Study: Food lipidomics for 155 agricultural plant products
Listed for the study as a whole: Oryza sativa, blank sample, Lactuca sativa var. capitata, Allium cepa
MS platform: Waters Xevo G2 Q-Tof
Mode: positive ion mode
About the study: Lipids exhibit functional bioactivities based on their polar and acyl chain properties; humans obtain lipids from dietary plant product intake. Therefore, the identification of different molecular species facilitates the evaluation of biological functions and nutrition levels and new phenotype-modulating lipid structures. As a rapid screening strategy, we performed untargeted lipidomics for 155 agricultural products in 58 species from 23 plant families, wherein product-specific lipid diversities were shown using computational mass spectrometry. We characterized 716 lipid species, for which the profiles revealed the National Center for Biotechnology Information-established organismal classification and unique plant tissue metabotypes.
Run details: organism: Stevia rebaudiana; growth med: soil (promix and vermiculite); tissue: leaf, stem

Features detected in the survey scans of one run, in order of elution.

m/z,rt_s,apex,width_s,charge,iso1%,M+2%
217.108,3,3.2e2,2,-,-,-
170.132,4,3.2e2,4,-,-,-
149.933,5,9.4e2,2,-,-,-
196.998,5,5.0e2,2,-,-,-
197.003,6,5.1e2,3,-,-,-
188.957,7,6.7e2,3,-,-,-
170.127,8,4.7e2,3,-,-,-
171.147,8,3.9e2,5,-,-,-
155.975,9,3.5e2,1,-,-,-
188.961,11,4.4e2,5,-,-,-
197.004,11,3.7e2,4,-,-,-
171.138,11,3.3e2,1,-,-,-
190.960,12,7.1e2,1,-,-,-
129.102,12,3.5e2,1,-,-,-
146.981,12,5.0e2,6,-,-,-
171.146,13,4.4e2,3,-,-,-
170.125,13,3.7e2,1,-,-,-
291.084,14,9.4e2,2,-,-,-
499.126,14,6.4e2,5,-,-,-
414.186,14,6.2e2,3,-,-,-
611.170,15,7.4e2,10,-,-,-
335.106,15,6.4e2,9,-,-,-
433.109,15,6.3e2,6,-,-,-
526.316,15,6.1e2,6,-,-,-
341.139,15,3.6e2,7,-,-,-
155.153,16,1.8e3,6,-,-,-
163.148,16,1.6e3,8,-,-,-
201.182,16,1.3e3,8,-,-,-
121.064,16,1.3e3,7,-,-,-
305.059,16,1.3e3,6,-,-,-
249.153,16,1.1e3,7,-,-,-
138.093,16,4.4e2,4,-,-,-
259.080,16,4.1e2,10,-,-,-
360.279,18,1.3e3,7,-,-,-
197.118,18,1.2e3,7,-,-,-
362.189,18,1.2e3,13,-,-,-
207.146,18,5.8e2,7,-,-,-
163.039,18,4.6e2,20,-,-,-
213.113,18,4.6e2,8,-,-,-
738.425,18,4.4e2,13,-,-,-
199.095,18,3.9e2,12,-,-,-
213.147,18,3.6e2,14,-,-,-
179.104,18,3.6e2,9,-,-,-
203.112,18,3.3e2,10,-,-,-
145.050,21,1.4e3,12,-,-,-
295.101,21,1.4e3,10,-,-,-
690.367,21,7.5e2,12,-,-,-
225.151,21,7.0e2,13,-,-,-
736.421,21,6.4e2,9,-,-,-
123.078,21,6.3e2,9,-,-,-
692.378,21,5.9e2,13,-,-,-
171.147,21,5.8e2,14,-,-,-
649.223,21,5.4e2,6,-,-,-
170.127,21,4.2e2,8,-,-,-
208.137,21,3.4e2,10,-,-,-
359.068,23,1.3e3,9,-,-,-
374.253,23,8.4e2,8,-,-,-
752.397,23,7.6e2,10,-,-,-
389.269,23,6.4e2,8,-,-,-
734.406,23,5.0e2,12,-,-,-
706.374,23,4.9e2,10,-,-,-
662.373,24,1.0e3,10,1,26,-
792.397,24,9.7e2,7,1,62,-
149.931,24,7.0e2,16,-,-,-
195.137,24,6.0e2,9,-,-,-
688.383,24,4.9e2,9,-,-,-
678.367,24,3.9e2,13,-,-,-
151.080,24,3.1e2,14,-,-,-
196.998,26,6.3e2,6,-,-,-
335.226,26,5.9e2,11,-,-,-
827.363,26,4.9e2,7,-,-,-
181.122,27,1.3e3,10,-,-,-
291.196,27,6.4e2,9,-,-,-
312.183,27,5.4e2,6,-,-,-
188.961,27,5.0e2,7,-,-,-
651.324,27,4.1e2,5,-,-,-
969.490,27,3.2e2,4,-,-,-
199.182,28,8.7e2,5,-,-,-
147.044,28,8.5e2,11,-,-,-
302.222,28,6.8e2,6,-,-,-
300.176,28,6.3e2,7,-,-,-
195.103,28,5.9e2,3,-,-,-
177.054,28,3.6e2,7,-,-,-
151.110,28,3.5e2,4,-,-,-
211.129,29,4.4e2,4,-,-,-
792.412,29,4.0e2,3,-,-,-
123.081,29,3.9e2,8,-,-,-
632.369,29,3.7e2,3,-,-,-
377.232,29,3.4e2,2,-,-,-
312.178,29,3.3e2,4,-,-,-
665.325,29,5.7e2,4,-,-,-
267.183,29,5.3e2,10,-,-,-
362.085,29,4.4e2,4,-,-,-
237.184,29,4.3e2,14,-,-,-
303.123,29,3.2e2,4,-,-,-
804.401,30,1.6e3,8,-,-,-
661.360,30,1.2e3,3,-,-,-
133.100,30,4.8e2,4,-,-,-
197.003,30,3.8e2,4,-,-,-
149.025,30,3.2e2,15,-,-,-
199.133,30,1.1e3,5,-,-,-
285.222,30,8.2e2,11,-,-,-
269.204,30,8.1e2,3,-,-,-
219.174,30,5.8e2,8,-,-,-
149.021,30,4.8e2,6,-,-,-
205.120,30,3.6e2,11,-,-,-
470.294,30,3.4e2,4,-,-,-
577.377,31,1.5e3,9,-,-,-
379.242,31,1.1e3,4,-,-,-
303.227,31,1.0e3,4,-,-,-
188.955,31,5.3e2,4,-,-,-
305.246,31,4.5e2,4,-,-,-
285.159,31,4.3e2,3,-,-,-
201.165,31,4.2e2,5,-,-,-
233.155,31,3.6e2,3,-,-,-
213.160,31,4.0e2,3,-,-,-
195.101,31,1.3e3,3,-,-,-
401.227,31,6.4e2,3,-,-,-
170.130,31,5.0e2,2,-,-,-
311.181,31,3.2e2,2,-,-,-
164.035,32,1.3e3,8,-,-,-
790.457,32,1.1e3,2,-,-,-
248.153,32,8.5e2,4,-,-,-
228.191,32,4.4e2,1,-,-,-
221.191,32,4.0e2,3,-,-,-
296.187,32,3.6e2,2,-,-,-
321.235,32,7.4e2,6,-,-,-
149.928,32,4.7e2,6,-,-,-
321.240,32,8.0e2,9,-,-,-
147.117,32,6.2e2,3,-,-,-
204.138,32,4.6e2,3,-,-,-
135.115,32,3.4e2,4,-,-,-
199.137,32,7.0e2,2,-,-,-
257.190,32,4.8e2,7,-,-,-
137.060,32,4.8e2,4,-,-,-
363.257,32,4.4e2,5,-,-,-
791.449,33,8.7e2,3,-,-,-
164.032,33,7.2e2,5,-,-,-
317.207,34,4.8e2,5,-,-,-
149.059,34,8.5e2,9,-,-,-
161.131,34,4.2e2,6,-,-,-
293.212,34,4.1e2,4,-,-,-
314.195,35,1.6e3,8,1,24,-
221.188,35,8.7e2,5,-,-,-
171.153,35,3.7e2,6,-,-,-
201.168,36,5.4e2,4,-,-,-
319.153,36,5.1e2,4,-,-,-
806.456,36,4.6e2,7,-,-,-
268.193,36,1.3e3,16,-,-,-
299.180,36,7.0e2,5,-,-,-
180.076,36,6.9e2,9,-,-,-
332.275,36,6.3e2,3,-,-,-
219.168,36,5.0e2,4,-,-,-
575.360,36,4.7e2,3,-,-,-
123.117,36,3.7e2,3,-,-,-
197.005,36,3.1e2,3,-,-,-
203.180,37,1.3e3,7,-,-,-
155.108,37,6.4e2,3,-,-,-
819.484,37,3.7e2,4,-,-,-
155.977,37,3.6e2,4,-,-,-
773.447,37,9.0e2,8,-,-,-
789.448,37,4.9e2,3,-,-,-
225.197,38,1.4e3,6,-,-,-
247.208,38,6.7e2,7,-,-,-
144.983,38,6.1e2,4,-,-,-
339.180,38,3.8e2,4,-,-,-
806.485,38,3.2e2,5,-,-,-
147.115,38,4.4e2,5,-,-,-
772.447,39,1.6e3,10,-,-,-
203.177,39,9.0e2,3,-,-,-
818.487,39,5.4e2,8,-,-,-
289.252,39,4.4e2,4,-,-,-
778.404,39,3.2e2,6,-,-,-
790.454,39,1.5e3,5,-,-,-
834.469,39,5.9e2,6,-,-,-
315.188,39,5.7e2,4,-,-,-
197.000,39,4.3e2,11,-,-,-
792.470,39,3.4e2,4,-,-,-
213.149,40,1.6e3,3,-,-,-
348.269,40,7.3e2,3,-,-,-
820.494,41,4.7e2,4,-,-,-
139.109,41,4.1e2,2,-,-,-
235.168,41,3.5e2,2,-,-,-
312.251,41,3.4e2,5,-,-,-
181.122,41,1.2e3,7,-,-,-
219.178,41,6.8e2,5,-,-,-
190.959,41,4.9e2,10,-,-,-
139.113,41,4.2e2,3,-,-,-
773.464,42,6.5e2,7,-,-,-
286.223,42,4.6e2,4,-,-,-
789.471,42,3.8e2,2,-,-,-
403.244,42,5.1e2,2,-,-,-
359.214,42,4.8e2,3,-,-,-
359.223,42,5.3e2,2,-,-,-
775.396,42,4.2e2,5,-,-,-
257.226,42,3.7e2,3,-,-,-
247.170,42,3.2e2,5,-,-,-
270.198,42,5.4e2,3,-,-,-
190.956,42,5.1e2,6,-,-,-
478.339,42,4.9e2,4,-,-,-
789.437,42,4.8e2,4,-,-,-
362.255,42,4.3e2,2,-,-,-
213.148,43,1.8e3,2,-,-,-
363.253,43,6.4e2,4,-,-,-
806.452,43,5.3e2,3,1,56,-
790.467,43,4.2e2,2,-,-,-
850.452,43,3.1e2,1,-,-,-
320.230,43,1.4e3,6,-,-,-
498.311,43,7.0e2,6,-,-,-
188.958,43,6.7e2,8,-,-,-
305.209,43,5.4e2,6,-,-,-
806.466,43,4.0e2,4,-,-,-
267.205,43,8.3e2,2,-,-,-
248.150,43,5.4e2,10,-,-,-
396.265,43,5.4e2,4,-,-,-
288.241,43,4.4e2,5,-,-,-
329.216,43,3.9e2,5,-,-,-
788.438,44,1.2e3,10,-,-,-
305.245,44,8.6e2,2,-,-,-
147.929,44,7.4e2,1,-,-,-
275.200,44,4.0e2,6,-,-,-
247.211,44,3.7e2,5,-,-,-
163.038,44,3.6e2,2,-,-,-
269.229,44,1.1e3,2,-,-,-
777.395,44,7.3e2,9,1,39,-
195.104,44,5.1e2,6,-,-,-
231.169,44,3.6e2,2,-,-,-
170.130,44,4.8e2,7,-,-,-
347.261,44,4.3e2,3,-,-,-
354.265,44,3.4e2,2,-,-,-
213.140,44,5.8e2,4,-,-,-
734.425,44,3.8e2,5,-,-,-
821.504,44,3.4e2,7,-,-,-
202.124,45,1.5e3,6,-,-,-
356.279,45,1.4e3,10,-,-,-
213.151,45,1.2e3,3,-,-,-
295.229,45,4.1e2,6,-,-,-
289.256,45,3.8e2,6,-,-,-
227.064,45,1.2e3,8,-,-,-
304.230,45,9.7e2,3,-,-,-
377.208,45,7.0e2,2,-,-,-
802.466,45,5.6e2,4,-,-,-
195.106,45,4.4e2,5,-,-,-
217.158,45,3.4e2,4,-,-,-
257.228,46,6.9e2,4,-,-,-
337.241,46,4.4e2,8,-,-,-
175.147,46,4.1e2,4,-,-,-
699.476,47,1.3e3,6,-,-,-
218.154,47,1.2e3,6,-,-,-
328.212,47,9.8e2,10,-,-,-
149.933,47,7.6e2,10,-,-,-
271.207,47,7.4e2,7,-,-,-
623.462,47,4.6e2,7,-,-,-
739.453,47,4.4e2,5,-,-,-
246.233,47,3.8e2,3,-,-,-
173.133,48,5.7e2,7,-,-,-
329.207,48,4.9e2,7,-,-,-
398.320,48,3.9e2,6,-,-,-
317.207,48,3.6e2,7,-,-,-
333.205,49,1.7e3,3,-,-,-
302.220,49,1.6e3,9,-,-,-
221.153,49,8.0e2,8,-,-,-
359.218,49,6.4e2,6,-,-,-
203.147,49,4.5e2,5,-,-,-
187.148,49,3.8e2,7,-,-,-
681.468,49,8.1e2,6,-,-,-
323.255,49,7.8e2,7,-,-,-
770.425,49,7.7e2,10,-,-,-
739.480,49,7.4e2,4,-,-,-
265.197,49,5.1e2,5,-,-,-
163.112,49,4.1e2,4,-,-,-
177.123,49,3.4e2,8,-,-,-
119.091,49,3.3e2,4,-,-,-
394.257,50,1.3e3,7,-,-,-
288.288,50,1.1e3,6,-,-,-
191.146,50,8.1e2,7,-,-,-
203.178,50,6.2e2,7,-,-,-
379.254,50,5.6e2,5,-,-,-
313.194,50,3.7e2,3,-,-,-
271.213,50,3.4e2,5,-,-,-
189.126,50,3.4e2,2,-,-,-
779.464,50,3.2e2,7,-,-,-
377.233,51,6.6e2,2,-,-,-
549.326,51,5.6e2,4,-,-,-
424.308,51,3.8e2,4,-,-,-
343.236,51,3.7e2,9,-,-,-
774.513,52,1.3e3,5,-,-,-
256.218,52,1.3e3,7,-,-,-
306.245,52,9.1e2,4,-,-,-
417.202,52,8.2e2,7,-,-,-
314.267,52,7.4e2,7,-,-,-
683.488,52,6.8e2,3,1,31,-
774.439,52,5.2e2,4,-,-,-
773.453,52,4.7e2,4,-,-,-
170.127,52,4.5e2,5,-,-,-
402.228,52,4.2e2,4,-,-,-
217.158,52,3.8e2,5,-,-,-
161.131,52,1.7e3,4,-,-,-
396.275,52,1.1e3,9,-,-,-
188.957,52,8.4e2,5,-,-,-
336.256,52,5.5e2,4,-,-,-
775.503,52,4.5e2,6,-,-,-
340.282,52,3.9e2,5,-,-,-
724.489,52,3.3e2,3,-,-,-
333.208,52,1.5e3,7,-,-,-
256.213,52,1.2e3,11,-,-,-
365.196,52,8.0e2,3,-,-,-
359.223,52,7.8e2,3,-,-,-
381.272,52,5.6e2,11,-,-,-
299.198,52,5.4e2,7,-,-,-
397.282,52,5.4e2,2,-,-,-
663.452,52,4.7e2,4,-,-,-
185.133,52,4.6e2,6,-,-,-
257.225,53,1.5e3,12,-,-,-
161.134,53,1.4e3,7,-,-,-
190.957,53,9.3e2,6,-,-,-
323.282,53,9.2e2,4,-,-,-
312.193,53,8.0e2,3,-,-,-
776.533,53,7.0e2,5,-,-,-
149.134,53,5.0e2,6,-,-,-
761.421,53,4.9e2,4,-,-,-
741.487,53,4.0e2,5,-,-,-
191.177,53,3.4e2,6,-,-,-
181.122,53,1.2e3,3,-,-,-
167.107,53,5.6e2,7,-,-,-
741.471,53,5.3e2,5,-,-,-
289.247,53,4.9e2,6,-,-,-
275.203,53,4.4e2,8,-,-,-
405.248,53,3.2e2,6,-,-,-
770.439,54,7.6e2,6,-,-,-
756.451,54,7.3e2,10,-,-,-
439.321,54,5.8e2,7,-,-,-
426.328,54,3.7e2,5,-,-,-
225.165,54,3.4e2,5,-,-,-
163.149,54,1.1e3,6,-,-,-
363.293,54,8.5e2,5,-,-,-
307.226,54,6.9e2,9,-,-,-
759.484,54,4.4e2,5,-,-,-
756.437,54,3.3e2,8,-,-,-
275.240,56,1.4e3,6,-,-,-
743.512,56,1.2e3,7,1,38,-
191.143,56,8.6e2,6,-,-,-
320.262,56,8.5e2,8,-,-,-
361.206,56,7.5e2,3,-,-,-
235.167,56,6.7e2,6,-,-,-
439.315,56,6.4e2,7,-,-,-
723.475,56,5.3e2,6,-,-,-
179.143,56,4.2e2,6,-,-,-
324.235,56,4.1e2,7,-,-,-
228.165,56,3.9e2,7,-,-,-
743.504,56,1.5e3,6,1,32,-
267.210,56,1.2e3,8,-,-,-
761.511,56,1.1e3,6,1,30,-
346.245,56,9.6e2,7,-,-,-
229.191,56,7.5e2,7,-,-,-
221.149,56,7.0e2,10,-,-,-
159.118,56,5.5e2,8,-,-,-
241.193,56,5.0e2,7,-,-,-
773.445,56,4.8e2,3,-,-,-
440.328,56,4.7e2,5,-,-,-
189.161,56,4.3e2,6,-,-,-
175.141,56,3.3e2,5,-,-,-
331.190,57,1.7e3,6,-,-,-
193.158,57,1.4e3,7,-,-,-
269.225,57,1.4e3,15,-,-,-
725.502,57,9.6e2,6,-,-,-
761.519,57,9.1e2,5,1,37,-
784.503,57,9.0e2,7,-,-,-
233.150,57,8.2e2,8,-,-,-
201.161,57,6.7e2,6,-,-,-
229.201,57,6.1e2,8,-,-,-
147.118,57,5.7e2,6,-,-,-
235.172,57,4.4e2,6,-,-,-
440.335,57,4.2e2,6,-,-,-
193.160,58,1.2e3,9,-,-,-
201.166,58,6.0e2,7,-,-,-
342.226,58,5.3e2,6,-,-,-
333.192,58,4.9e2,6,-,-,-
196.998,58,4.6e2,6,-,-,-
149.028,58,3.3e2,9,-,-,-
289.208,58,9.2e2,4,-,-,-
365.193,58,8.6e2,6,-,-,-
205.160,58,8.4e2,9,1,20,-
215.137,58,3.6e2,4,-,-,-
177.163,59,7.3e2,4,-,-,-
774.477,59,4.0e2,2,-,-,-
228.187,59,3.6e2,6,-,-,-
185.136,59,3.4e2,5,-,-,-
330.298,60,1.4e3,5,-,-,-
187.149,60,1.2e3,8,-,-,-
696.535,60,1.2e3,4,-,-,-
452.322,60,1.0e3,4,-,-,-
286.228,60,1.0e3,4,-,-,-
175.148,60,9.8e2,12,-,-,-
135.114,60,5.7e2,4,-,-,-
800.476,60,3.4e2,12,-,-,-
696.545,60,1.5e3,2,-,-,-
173.133,60,1.3e3,8,-,-,-
161.127,60,7.5e2,3,-,-,-
199.149,60,4.0e2,5,-,-,-
